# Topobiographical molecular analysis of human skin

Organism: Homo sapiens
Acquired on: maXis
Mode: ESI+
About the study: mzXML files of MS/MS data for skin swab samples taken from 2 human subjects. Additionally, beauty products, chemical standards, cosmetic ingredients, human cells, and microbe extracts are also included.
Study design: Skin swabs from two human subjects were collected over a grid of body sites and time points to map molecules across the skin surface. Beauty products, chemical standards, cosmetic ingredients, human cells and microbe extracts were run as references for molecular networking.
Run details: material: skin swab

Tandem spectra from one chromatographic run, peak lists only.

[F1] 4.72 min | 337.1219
large [> 25 %]: 335.223 158.976 246.866 319.003 115.053 209.112 290.170 335.182.

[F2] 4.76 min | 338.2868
large [> 25 %]: 99.046 319.230 250.084 148.082 171.046 223.030 311.129 314.057 303.196 239.238 313.156.

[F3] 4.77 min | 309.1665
large [> 25 %]: 161.059 277.121 255.104 133.064 236.073 115.059 137.060 235.073 103.053 157.068 147.079 119.049 278.126 178.074 216.110 239.121 152.061 219.084.

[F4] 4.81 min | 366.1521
large [> 25 %]: 240.090 359.681 247.165 127.110 274.102 156.071 133.103 143.006 351.113 364.211.

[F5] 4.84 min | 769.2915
large [> 25 %]: 337.104 455.130 335.220. small [≤ 25 %]: 336.222 456.137 425.086 338.106 408.494 335.120 337.226 383.069 421.972 656.221 684.364 767.460 288.283 295.183 457.135.

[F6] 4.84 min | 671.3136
large [> 25 %]: 657.887 243.147 369.185 499.051 669.308 177.110 195.076 289.053 378.019 392.992 507.247 614.097 648.335 219.137 456.152 112.076 517.761 668.349.

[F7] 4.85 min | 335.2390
large [> 25 %]: 333.201 261.978 291.197 112.994 112.859 169.026 150.063 258.051 303.050 316.278 149.064.

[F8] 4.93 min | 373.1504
large [> 25 %]: 211.023 183.030 300.064 343.084 214.057 272.068 230.053 229.047 282.045 331.063 226.070 299.058 358.103 135.041 285.055 312.056 167.142 295.055.

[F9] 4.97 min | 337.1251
large [> 25 %]: 222.102 133.103 150.072 159.121 332.222 117.980 253.251 335.222.

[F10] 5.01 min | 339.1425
large [> 25 %]: 337.105. small [≤ 25 %]: 280.221 323.156 233.187 291.142 181.099 221.074 238.110 337.232.

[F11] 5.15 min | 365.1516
large [> 25 %]: 187.158 195.104 269.174 164.149 155.087 251.091 304.072 135.100 284.079 347.153 363.182 243.091 348.253.

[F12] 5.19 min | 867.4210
large [> 25 %]: 453.168 454.169. small [≤ 25 %]: 455.162 451.269 456.166 437.188.

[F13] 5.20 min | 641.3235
large [> 25 %]: 233.077 434.187 434.691 300.111 227.084. small [≤ 25 %]: 119.087 435.182 98.975 437.189 166.039 639.335 471.167 245.098 227.123 225.107 555.189 202.054 175.045.

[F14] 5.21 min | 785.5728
large [> 25 %]: 268.264 371.326. small [≤ 25 %]: 372.329 269.269 437.195 438.196 268.203 211.069 139.111 215.141 268.315 415.211 124.992 270.274 104.075 390.207 783.399 149.061.

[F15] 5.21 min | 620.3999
large [> 25 %]: 415.233 397.224 227.127 585.326. small [≤ 25 %]: 586.330 568.320 567.319 171.102 125.095 97.101 412.254 416.236 245.138 501.288 189.111 437.195 587.345 398.231.

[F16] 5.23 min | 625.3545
large [> 25 %]: 587.333 416.237 589.329 229.125 437.202 415.224 277.016 282.129 524.137 569.322 619.420 245.076 337.115 598.671 111.083 358.197 363.185 582.045.

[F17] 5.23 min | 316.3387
large [> 25 %]: 149.059 106.083 132.078 111.045 150.067 171.028 229.080 233.088 105.033.

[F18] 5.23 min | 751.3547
large [> 25 %]: 437.194 438.197. small [≤ 25 %]: 439.200 337.097 749.417 555.086 285.149 532.665 119.082 239.130 423.243 199.171 337.238 471.328 477.282 743.938 737.380 203.152.

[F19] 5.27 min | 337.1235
large [> 25 %]: 335.218 234.931 234.261 151.119 257.039 254.049 324.985 153.053 181.083 279.155 296.048.

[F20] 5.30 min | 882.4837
large [> 25 %]: 155.070 865.402 173.082 866.411 389.179 217.108. small [≤ 25 %]: 517.314 127.075 376.143 511.353 840.178 109.064 218.114 237.115 299.211 433.209 521.401 697.351.

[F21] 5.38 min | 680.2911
large [> 25 %]: 365.135 366.139. small [≤ 25 %]: 337.105 338.110 365.230 339.115 238.147 107.088 139.148 230.162 295.190 111.096 177.100 347.031 304.194 537.922 301.174 381.984.

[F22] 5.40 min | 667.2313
large [> 25 %]: 353.078 354.083. small [≤ 25 %]: 355.076 508.242 105.031 498.744 131.049 199.129 276.127 209.144 342.082 417.301 480.331 509.740 149.061 232.054 252.006 346.061.

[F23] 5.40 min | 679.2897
large [> 25 %]: 365.137 337.102. small [≤ 25 %]: 366.141 177.113 677.376 483.093 177.095 175.132 178.997 197.089 369.188 481.229 123.046 210.123 291.197 487.311 105.026 249.038.

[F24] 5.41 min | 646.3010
large [> 25 %]: 337.105 149.059. small [≤ 25 %]: 315.122 105.034 150.063 316.126.

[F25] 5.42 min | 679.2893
large [> 25 %]: 365.135 337.105 366.142. small [≤ 25 %]: 338.108 142.088 340.118 301.205 243.153 569.294 662.838 173.098 225.104 339.099 281.188 365.914 415.033 493.483 99.046.

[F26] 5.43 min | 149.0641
large [> 25 %]: 105.034. small [≤ 25 %]: 106.035 129.038 130.005.

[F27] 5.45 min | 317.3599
large [> 25 %]: 149.060 105.032 150.061. small [≤ 25 %]: 298.300 151.066 165.131 315.191 235.992 226.120 112.968 177.089 207.033 236.130 123.077 279.231 245.231 291.031.

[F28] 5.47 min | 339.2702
large [> 25 %]: 337.104. small [≤ 25 %]: 141.957 163.070 218.076 127.990 337.199.

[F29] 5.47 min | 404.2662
large [> 25 %]: 191.107 237.149 135.080. small [≤ 25 %]: 238.151 107.050 192.108 245.144 173.098 239.154 370.201 158.075 227.122 95.049 308.177 201.141 341.139 133.101 154.965.

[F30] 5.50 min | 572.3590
large [> 25 %]: 289.145. small [≤ 25 %]: 120.956 290.146 291.141 217.096 311.119 258.233 155.181 491.339 521.314 95.086 113.057 237.115 253.149 303.154 381.242 452.278 245.138.

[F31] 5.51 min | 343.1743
large [> 25 %]: 163.075 105.034. small [≤ 25 %]: 341.122 164.077 154.933 244.211 123.043 141.960 223.208 152.984 259.160 212.846 302.151 323.124 173.117 327.253.

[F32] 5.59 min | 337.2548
large [> 25 %]: 159.963 139.111 279.201 244.180 246.235 319.223 335.262 335.193.

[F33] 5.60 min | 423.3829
large [> 25 %]: 320.295 321.299. small [≤ 25 %]: 212.922 382.154 228.935 359.146 421.246 253.928 381.087 95.084 190.132 302.006 387.209 421.344 229.940.

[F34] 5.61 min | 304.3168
large [> 25 %]: 212.235 289.182 203.156 176.194 139.036 143.104 287.184 164.151 220.877 279.228.

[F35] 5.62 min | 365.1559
large [> 25 %]: 363.158. small [≤ 25 %]: 363.235 199.123 95.051 223.149 151.095 323.119 346.210 243.240 341.847 348.258 341.127 267.157.

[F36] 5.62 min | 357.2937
large [> 25 %]: 191.106 163.075. small [≤ 25 %]: 192.110 105.032 135.080 161.096 355.280 286.097 132.057 108.050 294.160 120.054 133.065 184.065 194.915 239.100 298.221 286.151.

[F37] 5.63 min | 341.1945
large [> 25 %]: 191.107. small [≤ 25 %]: 163.076 325.144 192.109 133.066 173.096 105.034 135.080 115.053 145.066 305.155 105.069 305.104 326.148 161.095 107.051 182.058 147.086.

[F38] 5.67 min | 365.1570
large [> 25 %]: 363.154. small [≤ 25 %]: 243.099 207.070 231.086 267.170 305.006 331.187 283.048 324.172 326.151 149.063 281.148 170.122 175.148 197.081 210.117 244.976 319.145.

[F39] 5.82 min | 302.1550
large [> 25 %]: 163.076 164.079. small [≤ 25 %]: 105.034 292.916 113.066 178.999 236.139 109.101 257.059 272.147 282.275 285.115 287.201 197.011 261.116 213.126.

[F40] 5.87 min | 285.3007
large [> 25 %]: 103.076 223.208 183.136 243.227 240.228 191.181 115.073 145.123 224.213 230.219 149.132 97.066 153.126 163.077 177.166 111.080 187.166 268.261.

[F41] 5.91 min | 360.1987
large [> 25 %]: 163.075 105.034. small [≤ 25 %]: 226.156 131.020 160.134 86.917 105.992 164.077 221.196 316.232 358.150 327.272.

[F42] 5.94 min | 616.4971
large [> 25 %]: 599.434 309.190 365.136 177.109 600.441. small [≤ 25 %]: 273.247 435.067 113.095 192.105 229.212 317.127 443.200 457.319 580.472 134.089 137.124 513.337 527.250.

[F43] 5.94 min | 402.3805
large [> 25 %]: 283.264. small [≤ 25 %]: 284.262 215.024 323.106 370.186 251.215 284.300 149.061 371.219 116.057 118.986 192.938 318.190 133.101 123.116 277.181.

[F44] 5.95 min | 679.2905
large [> 25 %]: 337.104 365.134. small [≤ 25 %]: 338.107 366.140 163.081 339.111 187.147 351.184 268.017 376.694 178.999 265.163 117.077 366.195 453.984 610.388 613.324 505.332.

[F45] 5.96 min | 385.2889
large [> 25 %]: 196.093 138.089 197.097 139.099. small [≤ 25 %]: 383.295 124.084 177.108 191.084 101.077 273.040 372.197 236.940 295.194 314.009.

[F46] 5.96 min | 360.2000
large [> 25 %]: 163.075 105.034. small [≤ 25 %]: 164.078 106.035.

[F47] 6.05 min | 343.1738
large [> 25 %]: 163.075 105.033. small [≤ 25 %]: 164.078.

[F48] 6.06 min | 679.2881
large [> 25 %]: 365.134 337.104 366.137. small [≤ 25 %]: 337.203 338.107 288.135 406.251 504.422 599.391 262.996 370.209 651.554 367.140 142.093 221.137 281.115 339.111 240.183.

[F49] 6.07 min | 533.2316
large [> 25 %]: 362.127. small [≤ 25 %]: 105.034 503.139 163.074 504.138 521.147 399.113 363.130 381.098 382.107 233.192 301.113 522.149 439.141 179.005 283.027 359.074 342.064.

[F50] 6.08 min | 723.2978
large [> 25 %]: 381.109 382.113. small [≤ 25 %]: 383.106 163.077 379.151 106.041 382.190 146.102 164.995 483.116 168.108.

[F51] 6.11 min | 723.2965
large [> 25 %]: 381.110. small [≤ 25 %]: 382.113 383.115 365.136 163.070 184.073 285.166.

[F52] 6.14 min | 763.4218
large [> 25 %]: 421.233. small [≤ 25 %]: 422.236 365.136 437.084 423.238 221.054 438.086 366.143 146.981 321.142 423.095.

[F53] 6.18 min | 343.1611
large [> 25 %]: 163.075 105.034. small [≤ 25 %]: 164.078 106.037 165.083 341.256.

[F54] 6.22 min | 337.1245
large [> 25 %]: 335.126. small [≤ 25 %]: 295.165 319.287 153.992 194.072 317.205 335.217.

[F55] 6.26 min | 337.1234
large [> 25 %]: 335.124 335.178 185.134 317.205 257.046. small [≤ 25 %]: 257.099 323.857 334.167 257.240.

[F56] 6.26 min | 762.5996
large [> 25 %]: 177.112 419.195 689.482 746.540 203.062 575.783 644.337 203.124 227.131 277.182 374.783 377.191 705.306 722.709 296.219 749.332 222.143 301.143.

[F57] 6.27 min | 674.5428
large [> 25 %]: 657.475 658.486 365.132 659.481 221.141 287.258 481.378 503.310 243.233 177.112 378.213. small [≤ 25 %]: 195.101 293.137 320.685 335.126 385.794 149.090 199.123.

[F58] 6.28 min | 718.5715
large [> 25 %]: 701.502 702.505 355.216 365.147 345.189 119.091 658.484 180.132 201.120 205.095 227.130 271.115 282.182 670.337 291.143 715.384 210.105 283.255.

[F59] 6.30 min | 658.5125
large [> 25 %]: 227.200 641.447 228.203. small [≤ 25 %]: 133.087 642.458 359.276 365.133 551.803 656.417 165.164 647.935 408.169 155.174 286.685 643.458 644.453 159.146 205.115.

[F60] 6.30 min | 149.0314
large [> 25 %]: 121.028.

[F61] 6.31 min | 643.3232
large [> 25 %]: 365.135 227.202 366.138. small [≤ 25 %]: 641.455 367.106 301.146 228.205 229.204 398.090 173.140 369.109 126.066 141.000 243.104 133.088 361.202 141.068 227.152.

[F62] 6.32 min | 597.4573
large [> 25 %]: 227.201. small [≤ 25 %]: 228.204 133.088 317.106 177.115 359.282 321.201 301.142 360.281 123.119 175.129 256.170 293.914 309.340 595.844 217.102 174.102 277.841.

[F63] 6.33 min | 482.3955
large [> 25 %]: 227.201. small [≤ 25 %]: 465.342 228.204 466.338 359.281.

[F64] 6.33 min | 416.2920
large [> 25 %]: 319.283. small [≤ 25 %]: 320.290 151.097 133.088 257.248 310.173 283.262 223.143.

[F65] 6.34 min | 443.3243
large [> 25 %]: 363.249 121.065 402.677 240.982 254.096 228.206 181.120 195.062 277.010 292.192 191.098 336.899 361.188 364.327 419.181 107.088 441.281 363.306.

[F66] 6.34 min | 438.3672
large [> 25 %]: 227.201. small [≤ 25 %]: 341.267 228.203 421.220 421.316 133.101 342.265 143.090.

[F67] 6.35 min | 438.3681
large [> 25 %]: 227.201. small [≤ 25 %]: 228.203 421.317 341.269 371.205 133.084 239.148.

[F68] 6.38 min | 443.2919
large [> 25 %]: 363.311 195.123 364.313. small [≤ 25 %]: 443.294 177.111 197.081 428.326 166.090 365.315 111.071 151.098 115.081 169.193 344.314 412.704 423.366 428.289 196.122.

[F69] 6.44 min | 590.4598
large [> 25 %]: 573.399 447.255 291.230. small [≤ 25 %]: 574.402 133.088 359.199 273.224 105.071 317.243 335.259 253.147 124.078 317.857 111.045 147.084 337.041 413.278 183.141.

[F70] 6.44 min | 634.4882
large [> 25 %]: 617.428 337.105 339.163 335.262 309.183 156.076 618.437 132.093 234.154 467.839 273.086 359.331 630.095 147.077 153.135 163.112 291.231 632.387.

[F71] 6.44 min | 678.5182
large [> 25 %]: 661.457 365.137 366.141 662.450 292.234 337.109 371.159 661.150 189.132 147.085 298.743 297.175 347.191 438.196. small [≤ 25 %]: 337.187 625.875 290.221 455.366.

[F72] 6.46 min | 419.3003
large [> 25 %]: 417.191 313.199 355.133 416.262 335.168 417.228 162.105 274.171 141.115 341.261.

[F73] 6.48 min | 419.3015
large [> 25 %]: 163.074 347.042 355.295 149.131 311.039 149.029 195.101 273.158 401.216 136.109 333.173 353.139 416.716 164.077 177.110. small [≤ 25 %]: 339.150.

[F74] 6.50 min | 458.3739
large [> 25 %]: 441.322 315.180 442.323 316.179. small [≤ 25 %]: 177.112 351.152 163.114 133.087 136.084 291.229 211.133 134.084 352.163 127.157 147.081 333.140 370.167 334.168.
